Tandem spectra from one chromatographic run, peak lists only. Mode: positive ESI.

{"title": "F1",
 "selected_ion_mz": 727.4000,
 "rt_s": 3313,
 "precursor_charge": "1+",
 "peakList": [[333.3541,25.4],[340.0607,11.1],[341.0085,11.0],[342.0177,21.1],[351.3480,100.0],[352.3771,46.6],[353.3597,72.6],[364.3114,19.1],[365.2887,9.4],[668.6786,21.1],[670.6278,8.1],[708.6859,7.6],[709.7761,32.3],[710.4329,97.9]]}

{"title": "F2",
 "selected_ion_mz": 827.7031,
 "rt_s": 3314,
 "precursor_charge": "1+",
 "peakList": [[184.0111,100.0],[184.9157,5.2],[627.6867,2.0],[628.5973,10.5],[684.6727,3.9],[685.6732,6.6],[686.6519,50.2],[809.7685,18.9],[827.7086,3.7]]}

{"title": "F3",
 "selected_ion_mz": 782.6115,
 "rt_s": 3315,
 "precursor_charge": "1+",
 "peakList": [[95.0854,5.6],[109.1010,3.1],[121.1010,3.0],[146.9815,14.1],[184.0730,100.0],[264.2681,3.2],[294.3150,4.7],[322.3461,4.2],[363.2887,25.3],[391.3199,29.6],[392.2918,7.2],[420.3225,6.5],[577.5182,5.5],[599.5001,9.2]]}

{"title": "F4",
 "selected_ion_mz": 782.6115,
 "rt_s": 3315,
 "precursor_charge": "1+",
 "peakList": [[184.0135,22.0],[363.2836,22.9],[390.3172,2.6],[391.3338,39.0],[392.2919,100.0],[393.3079,4.5],[420.3228,94.2],[421.3166,5.5],[599.5598,12.7],[602.6323,7.1],[620.6525,3.4],[641.6455,23.1],[723.5314,70.6],[764.6481,26.5]]}

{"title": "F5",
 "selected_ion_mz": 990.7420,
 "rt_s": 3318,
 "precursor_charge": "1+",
 "peakList": [[390.3493,20.3],[630.7311,21.6],[691.4338,31.3],[692.0894,28.1],[703.9838,30.4],[800.6488,22.3],[806.7812,28.7],[838.6444,25.2],[854.6874,36.8],[955.0497,36.7],[972.3114,30.9],[973.0097,100.0],[973.9556,87.9],[980.4241,22.8]]}

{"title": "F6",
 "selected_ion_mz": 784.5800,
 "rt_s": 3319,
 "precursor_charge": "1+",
 "peakList": [[184.0335,100.0],[392.3072,20.9],[393.3130,25.2],[394.3101,9.7],[420.3400,11.7],[421.3362,18.2],[422.3414,11.5],[600.5562,7.4],[601.6591,5.7],[622.6724,19.1],[643.6773,37.8],[724.5712,41.5],[725.5592,43.2],[766.7006,20.4]]}

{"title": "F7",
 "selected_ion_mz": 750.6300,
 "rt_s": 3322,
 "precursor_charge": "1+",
 "peakList": [[184.0730,100.0],[185.0767,25.1],[186.0773,11.4],[371.0465,2.4],[387.2884,4.3]]}

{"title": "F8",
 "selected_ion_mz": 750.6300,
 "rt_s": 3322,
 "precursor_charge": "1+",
 "peakList": [[184.0237,54.9],[185.0095,16.3],[186.0224,5.6],[359.2525,8.9],[361.2694,15.1],[364.2696,100.0],[365.2171,6.8],[371.0402,5.9],[387.3145,43.9],[390.2890,65.1],[392.3106,37.2],[609.6019,24.0],[626.6743,11.5],[732.6042,29.4]]}

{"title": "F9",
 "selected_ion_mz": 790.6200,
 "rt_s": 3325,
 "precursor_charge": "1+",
 "peakList": [[184.0010,100.0],[184.9627,12.7],[185.9866,2.5],[605.5822,66.6],[606.3007,2.6],[649.5583,8.9],[666.6458,3.4],[731.5327,3.5],[747.5652,2.6],[772.7012,2.7]]}

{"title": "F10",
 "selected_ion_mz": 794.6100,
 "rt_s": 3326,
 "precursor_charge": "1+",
 "peakList": [[184.0517,100.0],[185.0247,3.8],[361.2772,10.1],[406.3369,3.6],[434.3620,46.9],[523.5611,4.4],[526.3889,4.6],[613.6910,12.0],[614.6913,5.7],[631.6840,4.0],[632.7111,10.6],[653.6334,58.1],[735.6113,25.1],[776.6959,7.9]]}

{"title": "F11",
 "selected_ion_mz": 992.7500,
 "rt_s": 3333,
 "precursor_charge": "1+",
 "peakList": [[309.2343,16.3],[416.2089,16.3],[631.7274,16.1],[635.5697,29.6],[650.7690,31.6],[668.7474,16.7],[719.9841,21.9],[792.0192,25.6],[856.7186,29.2],[886.7597,14.3],[910.7229,16.1],[960.9486,15.2],[974.7966,100.0],[975.8867,53.1]]}

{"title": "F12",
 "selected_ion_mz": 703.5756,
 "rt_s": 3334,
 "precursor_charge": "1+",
 "peakList": [[184.0494,100.0],[339.2827,6.1],[340.2985,6.4],[364.2534,25.6],[365.2590,22.5],[685.6266,22.5]]}

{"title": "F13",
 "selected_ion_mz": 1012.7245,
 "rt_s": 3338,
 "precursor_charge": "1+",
 "peakList": [[850.7560,100.0],[851.7609,43.9]]}

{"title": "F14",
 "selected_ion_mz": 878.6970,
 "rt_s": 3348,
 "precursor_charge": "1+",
 "peakList": [[184.0323,100.0],[185.0212,5.1],[577.5578,8.1],[579.6578,11.9],[605.6307,8.9],[695.7636,6.4],[737.7527,9.6],[742.6697,4.1],[747.6871,14.4],[761.6864,13.2],[796.7496,7.6],[810.7570,4.0],[819.6869,6.7],[860.5774,3.2]]}

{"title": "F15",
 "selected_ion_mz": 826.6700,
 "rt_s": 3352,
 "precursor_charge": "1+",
 "peakList": [[184.0167,100.0],[185.0007,2.9],[504.4266,3.0],[627.6000,39.9],[641.6006,2.3],[683.6652,2.4],[684.7452,4.8],[685.6792,62.5],[766.6216,4.0],[767.5783,6.1],[769.6331,2.8],[770.6058,3.0],[808.8130,3.0]]}

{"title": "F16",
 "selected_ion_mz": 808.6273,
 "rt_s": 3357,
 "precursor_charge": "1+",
 "peakList": [[93.0699,2.8],[95.0855,4.0],[107.0855,2.6],[119.0854,2.3],[121.1011,3.7],[135.1166,2.4],[146.9816,3.8],[184.0731,100.0],[264.2683,3.1],[322.3465,8.4],[389.3045,53.8],[417.3356,6.9],[420.3228,13.9],[625.5162,2.9]]}

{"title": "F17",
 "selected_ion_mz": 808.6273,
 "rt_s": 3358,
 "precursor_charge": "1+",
 "peakList": [[184.0102,9.0],[322.3107,2.0],[389.3065,34.5],[392.2857,11.1],[417.3318,5.6],[420.3148,100.0],[625.5294,2.4],[628.6266,4.5],[667.6484,9.1],[749.5465,11.6],[790.6603,13.7]]}

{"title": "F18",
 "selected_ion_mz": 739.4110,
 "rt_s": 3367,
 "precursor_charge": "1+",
 "peakList": [[265.2598,4.3],[303.2640,3.4],[339.9737,18.2],[347.3675,29.0],[365.3539,100.0],[378.2963,4.0],[379.2606,3.0],[475.3470,2.4],[603.6347,7.4],[683.5289,2.1],[720.9641,2.0],[722.3245,44.7]]}

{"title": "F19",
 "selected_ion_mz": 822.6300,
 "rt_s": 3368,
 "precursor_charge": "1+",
 "peakList": [[184.0325,100.0],[460.3951,13.3],[523.5772,7.2],[549.5276,14.2],[551.5626,17.2],[577.5579,5.0],[637.5956,5.2],[642.6617,21.9],[660.7189,10.5],[681.6569,48.5],[763.6309,84.3],[764.6819,18.9],[779.6149,8.1],[804.7338,7.0]]}

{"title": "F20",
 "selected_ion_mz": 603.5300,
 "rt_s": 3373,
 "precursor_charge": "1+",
 "peakList": [[135.0634,6.2],[245.2479,6.4],[247.1885,16.5],[263.2151,13.5],[264.2582,39.0],[265.2223,100.0],[267.2299,8.3],[319.2473,14.2],[321.2740,19.6],[339.2594,10.7],[341.3082,36.3],[529.5574,19.4],[547.5898,8.1],[585.6100,24.5]]}

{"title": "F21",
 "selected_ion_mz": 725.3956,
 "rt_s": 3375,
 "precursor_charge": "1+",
 "peakList": [[333.3329,23.4],[339.9904,18.1],[351.3534,100.0],[361.3733,7.2],[362.2794,6.9],[364.2682,26.4],[365.2834,20.0],[600.6747,3.0],[601.5745,3.3],[666.5400,11.5],[669.5706,11.8],[681.5960,3.7],[706.6948,2.5],[708.2017,61.1]]}

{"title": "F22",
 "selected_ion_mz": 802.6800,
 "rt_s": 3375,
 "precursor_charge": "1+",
 "peakList": [[184.0248,100.0],[184.9921,11.8],[640.7399,3.6],[661.7586,4.0],[784.7368,12.1]]}

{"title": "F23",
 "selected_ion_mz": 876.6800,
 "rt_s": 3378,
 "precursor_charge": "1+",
 "peakList": [[184.0150,100.0],[526.3821,6.1],[566.4813,3.0],[577.5643,16.4],[603.6221,7.2],[691.7476,2.9],[735.7028,14.7],[816.7283,2.8],[817.6945,4.5],[859.9315,3.2]]}

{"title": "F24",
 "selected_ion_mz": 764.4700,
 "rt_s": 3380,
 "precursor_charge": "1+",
 "peakList": [[95.0856,2.0],[109.1009,2.3],[146.9801,3.5],[184.0730,100.0],[185.0767,21.5],[186.0774,11.1],[322.0140,3.1],[499.7603,2.2],[640.5999,12.3]]}

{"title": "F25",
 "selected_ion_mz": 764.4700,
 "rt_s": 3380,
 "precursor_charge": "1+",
 "peakList": [[184.0278,50.4],[185.0160,14.9],[186.0316,6.9],[322.0023,19.8],[322.9899,6.5],[389.4046,14.3],[390.4265,40.3],[407.4246,36.3],[408.4422,100.0],[579.5541,5.4],[623.5290,14.5],[640.6585,31.2],[746.8138,8.7],[747.4984,30.5]]}

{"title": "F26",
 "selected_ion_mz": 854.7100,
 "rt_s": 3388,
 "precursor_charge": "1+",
 "peakList": [[184.0361,100.0],[185.0320,13.4],[186.0811,2.9],[655.6313,8.0],[674.6564,6.8],[692.8018,3.5],[713.7426,13.5],[794.6880,81.1],[795.6791,66.9],[796.6938,6.3],[811.6342,21.2],[812.6697,5.2],[836.7428,38.5],[837.5011,5.6]]}

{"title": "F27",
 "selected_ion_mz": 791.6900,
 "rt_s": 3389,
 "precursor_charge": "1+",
 "peakList": [[184.0482,89.4],[185.0329,22.4],[186.0234,7.7],[605.6671,10.1],[606.6271,100.0],[607.3141,4.8],[645.6587,4.4],[650.6180,13.5],[667.7368,4.6],[732.6489,3.0],[748.6569,2.9],[772.7719,2.5],[773.7429,8.5],[791.6853,3.3]]}

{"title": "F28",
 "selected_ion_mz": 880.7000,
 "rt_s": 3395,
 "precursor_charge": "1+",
 "peakList": [[184.0099,100.0],[184.9996,25.4],[186.0224,6.5],[488.5696,2.6],[579.6458,3.1],[593.5038,2.7],[607.6209,2.7],[739.7503,5.2],[749.6467,2.1],[793.5678,3.1],[821.7385,2.5],[837.7393,3.6],[862.1855,2.4],[863.5226,39.4]]}

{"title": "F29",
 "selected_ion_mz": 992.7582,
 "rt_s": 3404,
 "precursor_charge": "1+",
 "peakList": [[650.8209,6.1],[668.7134,100.0],[669.8165,2.1],[830.7722,38.8],[831.7306,2.0],[856.6991,4.9],[910.6659,4.4],[947.0857,2.3],[974.9525,8.7],[975.8798,8.0],[978.1346,2.9]]}

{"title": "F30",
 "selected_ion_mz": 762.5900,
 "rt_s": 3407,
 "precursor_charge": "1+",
 "peakList": [[184.0557,100.0],[185.0455,19.5],[186.0301,7.3],[577.6039,23.9],[621.6698,6.6]]}

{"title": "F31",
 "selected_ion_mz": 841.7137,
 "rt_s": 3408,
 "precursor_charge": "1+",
 "peakList": [[184.0144,100.0],[184.8077,2.7],[656.6245,10.8],[700.7529,3.1],[717.6969,10.9],[718.7015,2.2],[781.6230,5.4],[782.7150,3.8],[823.7625,31.4]]}

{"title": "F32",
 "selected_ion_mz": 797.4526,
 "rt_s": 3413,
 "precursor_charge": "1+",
 "peakList": [[184.0098,27.1],[184.9698,2.6],[423.4233,85.5],[424.1212,3.1],[459.2662,5.6],[616.6351,3.8],[617.6290,2.8],[634.6577,2.3],[655.5827,2.0],[656.6215,5.1],[737.6090,11.0],[738.6235,5.9],[780.4281,100.0]]}

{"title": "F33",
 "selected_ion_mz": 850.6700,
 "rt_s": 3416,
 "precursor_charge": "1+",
 "peakList": [[146.9813,0.7],[184.0730,32.9],[850.6735,100.0]]}

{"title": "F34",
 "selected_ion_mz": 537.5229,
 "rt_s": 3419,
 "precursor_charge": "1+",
 "peakList": [[127.1026,13.3],[141.0771,15.4],[155.0917,25.9],[169.0966,19.3],[183.1638,9.2],[225.1684,38.5],[239.1868,13.8],[263.2542,25.2],[281.2143,100.0],[282.0911,6.5],[297.2605,33.7],[504.1660,11.9],[519.6097,18.6],[520.2459,29.9]]}

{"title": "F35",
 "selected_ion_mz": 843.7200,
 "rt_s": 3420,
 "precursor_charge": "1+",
 "peakList": [[184.0337,100.0],[185.0309,22.3],[185.9975,5.0],[505.2629,3.6],[718.7687,3.7],[783.6401,3.3],[784.6879,2.0],[824.7830,23.5],[825.7914,23.7]]}

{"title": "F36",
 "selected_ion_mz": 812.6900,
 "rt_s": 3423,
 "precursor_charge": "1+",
 "peakList": [[184.0728,47.2],[252.2681,18.5],[253.2710,14.7],[264.2682,100.0],[265.2715,93.4],[266.2750,24.6],[282.2777,6.3],[283.2811,7.0],[338.7040,4.7],[457.3267,5.8],[465.2589,4.6],[498.6742,4.7],[619.6978,5.2],[632.6262,9.8]]}

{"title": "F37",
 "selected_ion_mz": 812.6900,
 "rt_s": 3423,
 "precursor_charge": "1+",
 "peakList": [[264.2544,4.0],[265.2550,3.4],[619.6951,4.6],[620.7041,5.8],[627.6047,6.9],[630.7122,21.2],[631.7287,84.9],[632.6988,100.0],[633.6996,10.4],[634.6999,9.4],[648.7225,8.6],[649.7194,37.5],[650.6943,42.3],[753.6536,2.3]]}

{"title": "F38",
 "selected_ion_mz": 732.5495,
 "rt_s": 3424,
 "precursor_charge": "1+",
 "peakList": [[184.0018,100.0],[313.2955,7.0],[364.2518,13.3],[369.3406,4.3],[392.2910,4.3],[393.2968,3.5],[394.3213,2.7],[420.3517,45.4],[591.5858,10.7],[714.5814,9.4]]}

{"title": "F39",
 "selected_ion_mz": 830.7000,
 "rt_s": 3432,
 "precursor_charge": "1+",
 "peakList": [[183.9979,100.0],[184.9810,16.9],[185.9868,2.9],[688.6752,3.3],[689.6965,31.2],[771.5490,3.3],[787.6055,12.9],[812.7850,3.3]]}

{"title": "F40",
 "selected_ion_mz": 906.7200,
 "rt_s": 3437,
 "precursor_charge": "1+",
 "peakList": [[184.0061,100.0],[185.0006,31.3],[185.9982,16.5],[311.3309,5.3],[594.5444,10.7],[605.6377,10.3],[624.4849,4.8],[770.6782,14.3],[819.5483,5.9],[824.7155,34.1],[847.4853,4.6],[888.6706,6.7],[889.8312,14.5],[906.7161,27.9]]}

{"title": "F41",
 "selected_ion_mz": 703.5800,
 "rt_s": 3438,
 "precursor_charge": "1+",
 "peakList": [[184.0348,100.0],[339.2580,5.3],[340.3620,5.9],[364.2455,21.0],[365.2833,19.7],[685.6100,19.9]]}

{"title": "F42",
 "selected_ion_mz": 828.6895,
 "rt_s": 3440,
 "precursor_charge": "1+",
 "peakList": [[184.0298,41.0],[648.6935,6.2],[687.6826,100.0],[688.2835,3.5],[810.7321,41.3]]}

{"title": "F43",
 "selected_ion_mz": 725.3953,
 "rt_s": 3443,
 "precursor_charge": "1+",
 "peakList": [[333.3443,22.3],[339.9742,18.5],[351.3279,100.0],[361.2595,14.1],[362.2436,17.6],[364.2623,60.0],[365.2621,48.9],[601.5982,3.8],[627.5613,4.4],[666.5471,26.6],[669.5741,9.0],[682.5813,4.5],[707.5056,37.8],[708.3696,44.4]]}

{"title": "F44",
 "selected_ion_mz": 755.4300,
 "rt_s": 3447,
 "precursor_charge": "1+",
 "peakList": [[340.0754,16.4],[341.9935,16.7],[361.3622,35.8],[362.3832,19.1],[363.3653,29.9],[379.3871,100.0],[380.3802,53.1],[381.4035,79.0],[392.3220,18.2],[614.6113,11.9],[695.5255,22.2],[711.5620,13.4],[737.7550,22.6],[738.4628,70.7]]}

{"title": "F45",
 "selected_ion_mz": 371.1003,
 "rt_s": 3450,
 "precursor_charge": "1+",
 "peakList": [[91.0573,14.1],[101.0600,2.2],[111.0440,4.8],[129.0546,4.0],[149.0441,2.6],[216.1485,2.2],[266.9978,2.9],[268.9774,7.8],[285.0089,100.0],[299.0615,4.7],[303.0161,2.4],[355.0689,38.5]]}

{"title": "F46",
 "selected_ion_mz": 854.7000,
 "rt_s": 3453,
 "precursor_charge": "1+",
 "peakList": [[183.9985,100.0],[184.9419,8.6],[713.6886,12.5],[794.6780,7.1],[795.6720,5.0]]}

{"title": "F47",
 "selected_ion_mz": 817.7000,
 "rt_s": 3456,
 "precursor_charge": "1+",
 "peakList": [[184.0339,100.0],[185.0294,20.9],[186.0163,4.8],[693.7790,2.4],[758.5891,2.6],[798.7968,15.3],[799.7895,19.3]]}

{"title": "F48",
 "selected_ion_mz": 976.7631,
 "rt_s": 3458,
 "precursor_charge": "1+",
 "peakList": [[634.7224,10.2],[652.7384,100.0],[814.8094,10.7],[958.8363,2.2]]}

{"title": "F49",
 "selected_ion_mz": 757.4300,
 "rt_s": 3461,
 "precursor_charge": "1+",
 "peakList": [[184.0371,29.8],[342.0126,14.0],[362.4334,19.8],[363.3947,35.7],[379.3947,27.7],[380.4016,65.7],[381.4156,100.0],[382.4354,19.5],[383.4722,10.9],[697.5536,73.6],[698.5650,36.4],[713.6351,14.0],[739.7424,23.5],[740.4623,62.7]]}

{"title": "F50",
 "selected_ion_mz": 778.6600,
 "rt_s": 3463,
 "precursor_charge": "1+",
 "peakList": [[146.9816,6.8],[184.0732,100.0],[185.0769,21.5],[186.0776,8.3],[654.6148,27.8]]}

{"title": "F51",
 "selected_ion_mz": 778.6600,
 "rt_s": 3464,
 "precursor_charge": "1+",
 "peakList": [[184.0391,48.2],[185.0242,12.7],[186.0422,4.3],[387.3075,14.1],[390.2962,2.3],[392.3163,33.0],[393.3270,2.1],[637.6229,4.4],[654.7007,100.0],[760.6460,6.4]]}

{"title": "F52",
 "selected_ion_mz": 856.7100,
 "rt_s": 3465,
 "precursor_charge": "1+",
 "peakList": [[184.0183,81.6],[185.0074,14.2],[186.0212,4.7],[694.7360,100.0],[715.7027,8.8],[769.5927,8.4],[770.4985,3.2],[796.6966,25.1],[797.6669,22.1],[798.6233,2.4],[813.6305,9.1],[814.6989,2.8],[838.7861,3.9]]}

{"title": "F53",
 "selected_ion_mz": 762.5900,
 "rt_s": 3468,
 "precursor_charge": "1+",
 "peakList": [[184.0130,100.0],[185.0169,21.5],[185.9914,7.6],[378.3780,2.1],[506.4293,2.5],[577.5646,18.5],[621.6667,5.5]]}

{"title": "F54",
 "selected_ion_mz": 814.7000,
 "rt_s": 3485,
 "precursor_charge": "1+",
 "peakList": [[184.0278,100.0],[184.9537,7.5],[629.6657,17.0],[650.8670,3.6],[651.8104,15.2],[652.7598,6.4],[673.6510,5.2],[754.5976,2.2],[755.5715,14.2],[795.7535,5.1],[796.7900,14.8],[797.7761,4.0]]}

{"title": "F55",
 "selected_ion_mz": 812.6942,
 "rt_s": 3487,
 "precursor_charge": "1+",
 "peakList": [[124.9994,2.1],[184.0732,100.0],[185.0766,5.5],[207.9977,8.3],[264.2686,16.8],[265.2716,7.4],[341.3047,4.6],[605.5499,2.1],[627.5308,2.9],[650.6445,10.5],[700.4142,3.6]]}

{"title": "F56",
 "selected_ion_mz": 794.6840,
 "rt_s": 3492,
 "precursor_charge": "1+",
 "peakList": [[184.0731,53.8],[252.2682,10.7],[264.2682,100.0],[282.2788,10.0],[292.2994,7.5],[368.3884,2.8],[616.6375,3.8]]}

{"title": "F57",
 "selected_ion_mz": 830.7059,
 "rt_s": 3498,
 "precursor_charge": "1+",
 "peakList": [[184.0730,100.0],[185.0768,15.6],[186.0772,4.7],[266.2839,9.6],[284.2947,14.7],[384.3826,6.7],[387.8195,2.3],[632.6334,4.1],[650.6435,74.9],[661.7067,2.1]]}

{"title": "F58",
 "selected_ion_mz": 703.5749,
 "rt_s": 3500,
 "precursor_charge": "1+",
 "peakList": [[184.0370,100.0],[184.8064,3.2],[339.2841,4.5],[340.3116,3.7],[364.2709,14.9],[365.2684,13.3],[685.6315,19.0]]}

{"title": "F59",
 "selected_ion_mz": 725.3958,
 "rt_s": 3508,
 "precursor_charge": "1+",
 "peakList": [[333.3079,31.2],[339.9526,20.7],[351.3589,100.0],[361.2694,26.2],[362.2785,29.6],[364.2454,95.6],[365.2752,74.6],[601.6443,6.6],[627.6306,13.1],[666.5269,89.2],[669.5860,12.2],[682.6500,11.1],[707.5782,44.6],[708.3987,46.0]]}

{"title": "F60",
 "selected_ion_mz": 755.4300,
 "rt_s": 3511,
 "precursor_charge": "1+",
 "peakList": [[341.9971,17.5],[361.3636,41.5],[362.3622,16.1],[363.3624,26.3],[379.3567,100.0],[380.3638,51.8],[381.3713,70.7],[392.3063,20.1],[393.2859,17.5],[614.5897,23.9],[695.6059,43.9],[696.5015,36.1],[737.8620,38.8],[738.4825,55.7]]}

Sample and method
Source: Homo sapiens
Acquired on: LTQ Orbitrap Velos
Preparation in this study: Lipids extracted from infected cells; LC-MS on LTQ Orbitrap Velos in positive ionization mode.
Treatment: mock infection
Dose: MOI 5
Method: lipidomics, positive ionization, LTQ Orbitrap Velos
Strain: 2B4
Material: cells
Time: 60 h post-infection
Data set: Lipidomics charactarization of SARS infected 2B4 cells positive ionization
